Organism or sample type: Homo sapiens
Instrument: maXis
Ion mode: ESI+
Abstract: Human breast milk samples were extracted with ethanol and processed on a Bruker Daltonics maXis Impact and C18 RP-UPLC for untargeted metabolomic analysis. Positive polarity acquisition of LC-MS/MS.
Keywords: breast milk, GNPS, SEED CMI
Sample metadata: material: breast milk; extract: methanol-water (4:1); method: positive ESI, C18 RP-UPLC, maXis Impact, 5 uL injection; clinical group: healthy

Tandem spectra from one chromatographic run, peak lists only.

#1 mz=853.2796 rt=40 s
W 0-5%	366.1082 255.0598
M 5-25%	513.1708 512.1666 365.1034 362.0913 168.0675 138.0538 126.0542
S 25-60%	204.0867
VS 60-100%	511.1646

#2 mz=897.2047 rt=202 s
M 5-25%	871.7127 868.6763 556.2668 354.1996 343.2405 309.1564 298.1773 259.1432 258.1422 241.1296 240.1358 211.1439 197.1658 187.1097 185.0930 157.0927
S 25-60%	897.1978 441.2082 424.1862 353.2174 116.0699
VS 60-100%	371.2283

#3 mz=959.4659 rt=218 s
W 0-5%	858.4059 830.6315 830.3746
M 5-25%	858.8999 385.2484 287.1773 211.1451 189.1202
S 25-60%	183.1491
VS 60-100%	286.1760

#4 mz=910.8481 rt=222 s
W 0-5%	811.7231 679.8967 372.1900 255.1310 212.1404
M 5-25%	875.7139 873.3947 831.8647 660.9468 437.9874 385.2418 349.1629 261.1573 234.1671 233.1651 219.1140 201.0899 189.1236 129.1004
S 25-60%	211.1456 183.1495
VS 60-100%	286.1767

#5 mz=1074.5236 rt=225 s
M 5-25%	1074.5098 940.4210 902.0712 897.0739 896.7519 847.1266 845.7262 813.0004 812.7019 564.4622 385.2385 315.1442 287.1782 286.1004 211.1395 197.1247 189.1193 184.1581 183.1792 183.1473 88.0375
VS 60-100%	286.1758

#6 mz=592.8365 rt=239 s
M 5-25%	485.3018 475.7881 445.2459 339.2065 296.1723 245.1261 230.1125 218.1333 199.1110 198.1207 197.1275 181.0988 171.1208 129.1038
S 25-60%	582.3599 444.2372 341.1442 244.1665 217.1343 185.0898 120.0791
VS 60-100%	226.1205

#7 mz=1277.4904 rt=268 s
W 0-5%	784.9321 566.3218 453.2332 214.1573 185.1647 84.0436
M 5-25%	569.2158 536.3182 528.1909 448.2290 368.1443 367.1396 310.2121 213.1597 211.1424 186.0759 183.1505 169.0695
S 25-60%	204.0859 168.0653 138.0558
VS 60-100%	366.1401

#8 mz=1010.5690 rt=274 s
S 25-60%	933.5024 863.4756 862.4764 729.4033 691.3471 622.3863 572.8256 572.3259 509.3073 448.2329 396.2268 365.2035 298.1764 282.1779 268.1677 230.1134 205.1195 169.1347
VS 60-100%	426.2353 325.1888 280.1638 197.1286

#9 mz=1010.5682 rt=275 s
S 25-60%	862.4787 735.4750 729.4056 622.3956 572.8348 509.3078 448.2292 426.2368 365.2061 298.1783 282.1802 280.1663 230.1136 211.1438 197.1291 136.0756
VS 60-100%	572.3287 396.2236 325.1890 205.1176 183.1499 169.1327

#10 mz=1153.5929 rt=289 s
S 25-60%	942.4991 889.5453 776.4604 683.3695 677.3944 566.3351 473.2417 465.2110 453.2435 367.2328 344.1933 340.1603 268.1630 245.1293 169.0951 136.0757 120.0817
VS 60-100%	584.3084 410.2390 226.1198 211.1439 183.1519

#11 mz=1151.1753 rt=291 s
S 25-60%	942.4852 925.4387 776.4719 738.9185 683.3824 677.3936 584.8085 584.3068 578.3208 578.2977 566.3323 473.2428 453.2526 437.2151 410.2385 340.1628 268.1682 261.1204 245.1304 211.1436
VS 60-100%	226.1170 183.1481

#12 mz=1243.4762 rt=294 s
S 25-60%	1168.6185 1167.5975 889.5500 584.8093 578.2925 473.2354 453.2503 436.2560 367.2328 340.1640 268.1665 244.1670 233.1292 183.1507 169.0998
VS 60-100%	584.3076 566.3303 465.2113 410.2398 318.1459 226.1205 211.1424

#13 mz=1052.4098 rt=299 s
M 5-25%	889.5261 624.3701 511.2864 507.2231 453.2426 436.2520 366.1398 339.2026 323.1720 309.1553 282.1766 245.1286 217.1320 204.0865 181.0963 159.0906 138.0536 115.0912 101.0694
S 25-60%	211.1428
VS 60-100%	226.1186 183.1502

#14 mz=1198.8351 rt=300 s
M 5-25%	1060.6292 753.4424 697.3706 687.8915 640.3832 598.3018 511.2881 470.2369 469.2708 453.2486 440.2515 408.2617 327.1668 324.2324 309.1550
S 25-60%	687.3780 624.3722 436.2516 323.1715 211.1432 183.1494
VS 60-100%	226.1185

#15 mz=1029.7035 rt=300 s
M 5-25%	905.4857 697.3630 598.3025 511.2887 507.2263 436.2503 354.1742 327.1664 323.1708 260.1064 226.1521 212.1427 198.1236 197.1283 171.1461 169.1330 115.0840
S 25-60%	624.3676 211.1435 199.1424 183.1489
VS 60-100%	226.1186

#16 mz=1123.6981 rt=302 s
M 5-25%	947.5309 598.3030 511.2918 507.2229 470.2429 437.2548 354.1733 339.2016 327.1650 325.1826 323.1670 245.1265 198.1257 169.1345 138.0533 115.0859
S 25-60%	624.3716 453.2413 436.2542 211.1445 183.1501
VS 60-100%	226.1179

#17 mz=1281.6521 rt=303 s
M 5-25%	1060.6193 1059.6117 697.3589 640.3805 598.3000 511.2904 470.2419 453.2421 452.2881 437.2532 327.1676 309.1539 257.1219 129.1002 115.0855
S 25-60%	1143.6379 624.3724 436.2555 323.1710 211.1437 183.1476
VS 60-100%	226.1171

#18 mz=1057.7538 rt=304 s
M 5-25%	729.4078 355.1791 354.1742 340.1617 327.1593 323.1722 268.1681 268.1286 257.1260 227.1185 217.1338 197.1271 129.1012 101.0719
S 25-60%	624.3687 598.3005 453.2482 436.2557 211.1457 198.1265
VS 60-100%	226.1169 183.1507

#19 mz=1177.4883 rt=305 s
M 5-25%	1060.6302 1059.6113 946.5301 905.4848 788.3994 640.8845 640.3674 625.3722 624.3704 598.2977 511.2908 470.2391 408.2601 327.1650 323.1689 309.1540 227.1189 211.1431 183.1474
S 25-60%	436.2560
VS 60-100%	341.1799 226.1183

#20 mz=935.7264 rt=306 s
M 5-25%	697.3674 624.3688 598.2986 583.3257 507.2242 453.2448 436.2589 396.2231 354.1757 339.1952 327.1637 323.1714 227.1160 217.1342 211.1466 198.1248 197.1295 129.1007 110.0702 101.0736
S 25-60%	183.1465
VS 60-100%	226.1175

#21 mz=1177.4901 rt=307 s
M 5-25%	1060.6206 1059.5969 905.4780 788.4220 624.3720 598.3000 511.2869 507.2158 470.2354 440.2506 437.2559 408.2587 354.1682 342.1819 327.1630 309.1567
S 25-60%	436.2578 341.1816 323.1723 211.1445 183.1489
VS 60-100%	226.1186

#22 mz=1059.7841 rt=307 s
M 5-25%	566.3214 552.3221 511.2854 410.2397 408.2572 327.1635 323.1758 282.1738 268.1263 245.1285 233.1297 227.1173 217.1307 198.1240 169.1345
S 25-60%	354.1738 339.1991 268.1664 115.0863
VS 60-100%	226.1186 211.1453 183.1496

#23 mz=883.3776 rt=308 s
M 5-25%	640.3792 598.3051 511.2846 470.2378 388.1640 354.1759 339.2018 327.1649 323.1716 309.1546 282.1766 245.1320 233.1267 227.1222 212.1422 110.0736
S 25-60%	436.2539 211.1445 198.1238 183.1493 120.0796
VS 60-100%	226.1173

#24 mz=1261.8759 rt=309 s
M 5-25%	1071.5431 946.5397 697.3688 687.8807 566.3248 525.3402 511.2795 480.3110 473.2441 410.2336 354.1753 327.1706 298.1774 245.1273 203.1293
S 25-60%	1060.6106 436.2542 323.1681 268.1631 211.1418 183.1452
VS 60-100%	226.1169

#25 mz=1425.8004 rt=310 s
M 5-25%	1190.4076 1190.1877 1059.6151 952.3276 946.5325 470.2430 342.1798 257.1227 227.1198 226.1584 215.1395
S 25-60%	697.3677 624.3751 598.2979 511.2852 437.2509 408.2645 323.1747 211.1449 183.1490
VS 60-100%	436.2542 226.1164

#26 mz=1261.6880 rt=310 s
M 5-25%	1144.6699 1143.6215 1060.6133 946.5368 921.5114 487.2707 438.3071 426.2285 354.1773 327.1705 242.1512 211.1442
S 25-60%	1059.6218 624.3680 598.2960 552.3115 511.2968 436.2574 388.1583 198.1210 110.0718
VS 60-100%	226.1183

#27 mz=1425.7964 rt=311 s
M 5-25%	1279.7534 1190.6648 1190.4128 1143.6499 1059.6143 697.3728 640.3771 625.3742 598.3091 533.3134 511.2909 470.2547 437.2565 397.2185 327.1671 323.1707 198.1239 183.1517
S 25-60%	624.3676 211.1448
VS 60-100%	436.2538 226.1193

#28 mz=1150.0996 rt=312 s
M 5-25%	1143.6552 1059.6140 697.3739 572.3289 470.2427 440.2493 438.3088 354.1745 342.1834 323.1694 226.1519 205.1167 155.1187
S 25-60%	598.3067 436.2570 327.1659 211.1447 203.1208 197.1253 183.1487 169.1325
VS 60-100%	226.1180

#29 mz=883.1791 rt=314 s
M 5-25%	771.3495 507.2256 453.2435 351.1956 327.1698 325.1886 318.1436 233.1291 227.1210 226.1527 217.1345 185.0921 129.1013 120.0816 110.0707
S 25-60%	323.1681 245.1282 211.1423 198.1234 183.1484 169.1348
VS 60-100%	226.1179

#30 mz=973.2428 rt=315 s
M 5-25%	598.3052 493.2852 453.2529 448.2318 367.2353 155.1174 115.0848
S 25-60%	697.3646 624.3703 436.2567 354.1776 323.1732 252.1082 231.1165 226.1517 212.1423 203.1204 197.1285 183.1502 169.1364
VS 60-100%	226.1184 211.1438

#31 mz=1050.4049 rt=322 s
M 5-25%	677.3907 624.3690 545.2822 474.2792 473.2530 453.2501 422.2422 344.1928 309.1582 295.1360 203.1220 129.1032 115.0844
S 25-60%	436.2588 367.2331 354.1754 233.1277 217.1366 211.1457 198.1238 183.1465
VS 60-100%	226.1191

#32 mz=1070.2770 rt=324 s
M 5-25%	721.4366 598.3003 552.3152 511.2897 473.2409 426.2370 367.2316 339.2091 327.1692 309.1565 249.1636 227.1189 212.1459 169.1344
S 25-60%	624.3667 436.2450 354.1744 323.1691 211.1417 198.1269 183.1492
VS 60-100%	226.1212

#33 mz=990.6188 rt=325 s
M 5-25%	697.3744 640.8865 640.3757 624.3763 598.3050 470.2483 437.2193 327.1644 323.1732 233.1309 187.1443 169.1388 129.1019
S 25-60%	436.2584 354.1793 325.1895 268.1617 226.1533 211.1440 197.1291 183.1485
VS 60-100%	226.1210

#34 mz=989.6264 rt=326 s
M 5-25%	753.4446 640.3807 624.3682 598.3083 553.3243 511.2996 436.2538 354.1825 342.1836 309.1518 268.1637 242.1489 197.1289
S 25-60%	339.1967 327.1657 323.1721 226.1537 211.1443 198.1252 115.0861
VS 60-100%	226.1178 183.1488

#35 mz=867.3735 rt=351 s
M 5-25%	455.1730
S 25-60%	454.1700
VS 60-100%	453.1677

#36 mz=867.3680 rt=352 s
W 0-5%	226.1207
M 5-25%	455.1681 454.1755
VS 60-100%	453.1662

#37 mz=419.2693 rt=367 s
W 0-5%	359.7248 221.0352 215.0230
M 5-25%	283.1452 266.1363 248.1233 229.1096 211.0981
S 25-60%	247.1208
VS 60-100%	265.1316

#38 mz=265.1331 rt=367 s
W 0-5%	247.0850 241.0358 230.9283 230.1188 219.8620 212.1147 194.9566 189.0459 170.9921 153.0213 146.0980 102.9711
M 5-25%	248.1246
S 25-60%	229.1090 211.1019
VS 60-100%	265.1315 247.1210

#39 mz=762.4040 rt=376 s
W 0-5%	438.2976 356.2915 170.0806
M 5-25%	726.3771 547.3245 546.3192 518.3121 498.2982 276.0629 266.2832 220.0346 188.0923 184.0721 167.0211 152.0695 140.0700 122.0592
S 25-60%	517.3134
VS 60-100%	516.3076

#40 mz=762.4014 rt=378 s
M 5-25%	762.4088 726.3754 565.3241 564.3328 528.3056 518.3143 485.4048 438.3083 306.0764 288.8750 266.2828 250.0517 220.0380 188.0934 170.0775 152.0704 140.0757 122.0592
S 25-60%	546.3123 517.3105 276.0665
VS 60-100%	516.3062

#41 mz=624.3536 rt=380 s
W 0-5%	558.0167 393.9708
M 5-25%	540.0071 477.9908 337.2748
VS 60-100%	622.0276

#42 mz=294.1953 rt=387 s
W 0-5%	257.2039 144.8928
M 5-25%	277.1624 276.1559 258.1445 240.1334 223.0485 185.0306 112.9921
S 25-60%	257.1439 239.1297 167.0234 149.0119 131.0007
VS 60-100%	275.1520

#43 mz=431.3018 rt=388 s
M 5-25%	350.1877 311.1730 294.7014 276.1573 257.2100 241.0602 239.1321 212.1162 185.0342 183.1737 112.0278
S 25-60%	294.1946 293.1640 257.1444 203.1128 167.0216 149.0105 131.0009
VS 60-100%	349.1889 331.1786 275.1513 223.0486

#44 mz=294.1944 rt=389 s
M 5-25%	279.1442 276.1507 257.2221 253.1065 240.1363 224.0546 220.8810 213.0755 169.0218 140.9844 132.0031 131.0451 130.9994 112.9951 98.9776 90.0162
S 25-60%	257.1421 239.1290 223.0480
VS 60-100%	275.1527 167.0248 149.0112

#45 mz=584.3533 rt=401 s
M 5-25%	564.6672 531.3260 512.3154 449.7139 438.3000 409.9979 408.0904 329.1963 310.2332 308.0570 306.0585 266.2869 237.9936 235.0542 216.0371 190.1040
S 25-60%	290.0787 172.0962 154.0849
VS 60-100%	530.3243 234.0507 136.0748

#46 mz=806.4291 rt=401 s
M 5-25%	806.4244 770.4190 591.3279 590.3564 562.3445 543.3287 542.3307 491.1470 342.3144 310.3038 294.0726 226.1219 220.0379 206.1029 188.0871 170.0783 140.0789 122.0601
S 25-60%	561.3423 152.0704
VS 60-100%	560.3354 341.3048

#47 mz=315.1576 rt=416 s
W 0-5%	245.1501 241.1383 199.0134 197.0225 183.0075 174.9928 143.0018
M 5-25%	311.1833 309.1372 291.1296 276.1541 271.1013 257.1427 255.2342 240.1341 239.1304 160.9839 151.0194 149.0596 105.0341
S 25-60%	293.1642
VS 60-100%	275.1527

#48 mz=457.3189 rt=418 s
W 0-5%	294.1655
M 5-25%	311.1745 276.1558 239.1323
S 25-60%	293.1635 257.1415
VS 60-100%	275.1526

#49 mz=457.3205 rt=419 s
M 5-25%	294.1690 276.1577 257.1443 239.1301
S 25-60%	293.1646
VS 60-100%	275.1526

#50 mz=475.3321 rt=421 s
W 0-5%	457.3161 456.3564 414.0115 199.0714
M 5-25%	311.1805 294.1699 291.9626 287.8939 276.1692 258.1492 239.1376
S 25-60%	293.1645 257.1443
VS 60-100%	275.1526

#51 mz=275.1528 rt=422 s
W 0-5%	259.1778 259.1136 258.1454 255.1214 241.1346 230.1251 222.9476 222.1143 216.1141 205.0797 199.0773 197.0425 172.9414 165.0722 149.0072 146.0973 141.0274 130.8894
M 5-25%	240.1335 239.1337
S 25-60%	257.1407
VS 60-100%	275.1541

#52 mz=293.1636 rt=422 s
W 0-5%	252.8853 238.0312 237.1014 231.0698 163.0318 131.0823
M 5-25%	276.1610 275.9519 275.1119 258.1430 239.1325 216.0424 199.0858 177.0103 167.0342 165.0342 151.0537 132.9841
S 25-60%	293.1638 257.1404
VS 60-100%	275.1561

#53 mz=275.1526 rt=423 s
W 0-5%	265.9633 258.1479 245.0754 241.1612 240.1406 235.1510 223.1562 223.0812 217.0787 212.2453 187.1211 183.0163 171.0347 161.0146 128.9889
M 5-25%	202.0974
S 25-60%	257.1405 239.1348
VS 60-100%	275.1534

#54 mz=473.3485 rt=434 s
W 0-5%	378.2251 121.0329
M 5-25%	322.7283 321.1976 304.1871 286.1799 285.2424 267.1629 211.2033 149.0110 131.0016 112.0275
S 25-60%	377.2207 359.2094 322.2264 285.1734 217.1272 167.0231
VS 60-100%	303.1837 223.0501

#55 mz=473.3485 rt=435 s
M 5-25%	473.3490 378.2223 361.2153 360.2049 322.7305 321.1964 305.1809 304.1906 285.2446 285.1712 267.1596 149.0122 131.0012 112.0297 95.0843
S 25-60%	377.2247 359.2118 322.2298 217.1268 167.0208
VS 60-100%	303.1841 223.0487

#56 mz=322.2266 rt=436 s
W 0-5%	205.0129 163.0293 132.0071 112.9931 100.9908 93.0885
M 5-25%	305.1852 304.1881 301.1693 286.2498 285.2372 285.1746 267.1628 233.2156 223.0521 178.9751 131.0007 124.1074 95.0870
S 25-60%	167.0226 149.0139
VS 60-100%	303.1838

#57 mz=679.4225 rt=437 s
W 0-5%	643.4516
M 5-25%	587.4118 570.4137 551.3969 413.1970 377.2201 377.1798 375.2473 365.1410 360.2184 342.2011 341.1987 321.1879 305.1879 304.1872 285.1717 268.1713 267.1642
S 25-60%	569.4107 359.2091
VS 60-100%	303.1837

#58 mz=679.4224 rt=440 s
W 0-5%	326.1962 224.0540 209.0395
M 5-25%	643.4452 570.4203 569.4076 551.3928 395.1856 377.2178 375.2507 365.1378 361.2106 351.2504 329.1998 321.1965 315.1575 304.1876 267.1626
S 25-60%	359.2073 341.2021 285.1728
VS 60-100%	303.1841

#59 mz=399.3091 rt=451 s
M 5-25%	397.2747 385.1244 355.2358 332.2265 330.1475 319.0117 311.0648 309.1575 304.9247 303.1799 286.9699 273.1517 255.0063 231.0877 198.9794 192.8352 190.9664 160.9588 157.9806 149.0711 113.0236
VS 60-100%	399.3046

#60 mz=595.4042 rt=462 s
M 5-25%	336.1934 318.1807
VS 60-100%	335.1905 317.1790

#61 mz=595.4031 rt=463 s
M 5-25%	353.1976 336.1912 318.1818
S 25-60%	317.1795
VS 60-100%	335.1899

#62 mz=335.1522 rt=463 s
M 5-25%	318.1802 279.0931 255.1196 235.0390 199.0256 199.0029 197.0141 174.9907 171.0308 170.9953 169.0153 168.9762 167.0307 154.9999 151.0051 142.9992 142.9818 130.9980
S 25-60%	333.1525 189.0071 140.9862
VS 60-100%	317.1764

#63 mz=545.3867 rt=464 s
M 5-25%	336.1912 318.1831
S 25-60%	317.1781
VS 60-100%	335.1892
